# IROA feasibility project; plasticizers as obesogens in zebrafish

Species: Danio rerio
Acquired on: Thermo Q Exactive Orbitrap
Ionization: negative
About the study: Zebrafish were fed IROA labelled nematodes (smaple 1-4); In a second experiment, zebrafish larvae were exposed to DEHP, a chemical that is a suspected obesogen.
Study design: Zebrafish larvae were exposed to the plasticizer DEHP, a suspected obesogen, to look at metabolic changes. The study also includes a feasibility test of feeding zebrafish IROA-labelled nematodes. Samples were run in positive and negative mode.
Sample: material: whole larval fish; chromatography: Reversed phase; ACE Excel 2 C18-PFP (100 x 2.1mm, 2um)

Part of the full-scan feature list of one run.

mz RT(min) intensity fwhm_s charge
153.007 10.56 2.2e4 7 -
83.024 10.57 8.5e4 34 -
92.025 10.57 8.5e4 14 -
278.153 10.58 3.0e4 2 -
112.989 10.58 6.2e4 5 -
378.151 10.58 2.4e4 2 1
85.004 10.59 1.3e5 9 -
439.247 10.60 3.9e4 2 1
210.040 10.61 6.6e4 4 1
330.138 10.63 4.0e4 2 1
90.998 10.64 2.6e4 21 -
446.906 10.64 2.6e4 49 -
169.087 10.65 6.8e4 3 1
298.138 10.65 2.1e4 2 -
267.087 10.65 2.0e4 4 1
335.124 10.68 8.3e4 3 1
271.154 10.68 2.7e4 3 -
514.894 10.68 2.0e4 49 -
291.079 10.69 2.8e4 7 -
112.979 10.69 2.1e4 11 -
129.976 10.70 8.6e4 50 -
197.963 10.70 3.7e4 33 -
112.998 10.70 7.0e4 7 -
146.966 10.70 3.9e4 34 -
85.004 10.71 1.4e5 5 -
119.947 10.71 3.5e4 50 -
141.092 10.71 2.0e4 3 -
114.990 10.72 4.1e4 51 -
93.008 10.72 3.7e4 14 -
403.197 10.72 3.5e4 3 1
85.004 10.72 1.3e5 3 -
248.960 10.73 1.4e5 50 -
316.947 10.73 6.9e4 49 -
238.931 10.73 3.3e4 49 -
285.170 10.73 2.3e4 3 1
227.129 10.75 3.4e4 2 1
225.150 10.77 6.2e4 3 1
241.145 10.77 5.5e4 6 1
165.056 10.78 3.3e4 2 -
384.936 10.79 3.4e4 49 -
93.007 10.79 3.4e4 2 -
452.921 10.80 2.5e4 48 -
306.919 10.80 2.9e4 49 -
229.144 10.80 2.8e4 3 -
128.959 10.81 2.1e4 50 -
85.004 10.82 1.2e5 4 -
351.217 10.83 6.2e4 3 1
169.087 10.85 3.6e4 3 1
90.998 10.85 2.3e4 2 -
135.971 10.85 3.9e4 51 -
356.087 10.87 3.1e4 4 -
315.117 10.87 1.6e5 4 -
159.074 10.87 2.0e4 3 -
93.007 10.87 4.7e4 16 -
401.132 10.87 3.8e4 3 -
428.086 10.88 7.6e4 3 -
268.114 10.88 3.4e4 3 -
92.007 10.88 1.1e5 11 -
276.145 10.88 1.1e5 2 -
266.116 10.88 9.9e4 3 -
326.127 10.88 8.0e4 3 -
314.183 10.88 4.9e4 4 -
376.070 10.88 3.3e4 2 -
541.225 10.88 3.1e4 1 -
586.274 10.88 2.7e4 2 -
551.255 10.88 1.5e5 2 1
84.081 10.88 1.1e5 2 -
230.503 10.88 8.4e4 2 -
328.116 10.88 8.2e4 3 1
229.771 10.88 5.9e4 2 -
564.292 10.88 5.3e4 2 1
730.383 10.88 3.6e4 1 -
613.224 10.88 3.2e4 1 -
350.099 10.88 3.1e4 2 -
798.369 10.88 2.5e4 1 -
91.093 10.88 2.5e4 1 -
92.025 10.89 9.1e4 7 -
545.240 10.89 6.1e4 2 1
98.995 10.89 5.3e4 2 -
619.243 10.89 4.5e4 2 -
804.382 10.89 3.5e4 2 1
989.532 10.89 2.1e4 2 -
110.036 10.89 2.1e4 9 -
431.229 10.89 5.5e4 2 -
134.036 10.89 2.7e4 1 -
350.068 10.89 2.4e4 1 -
118.041 10.89 2.0e4 1 -
434.101 10.90 6.6e4 3 -
143.036 10.90 2.4e4 39 -
496.072 10.90 2.3e4 2 -
502.091 10.90 2.2e4 4 -
316.120 10.90 2.1e4 4 -
489.104 10.91 2.4e4 2 -
285.126 10.91 2.2e4 7 -
187.134 10.91 2.9e4 2 -
85.004 10.91 1.4e5 7 1
92.025 10.91 8.9e4 15 -
88.988 10.91 2.1e4 11 -
196.025 10.92 8.1e4 13 -
309.170 10.93 2.9e4 3 1
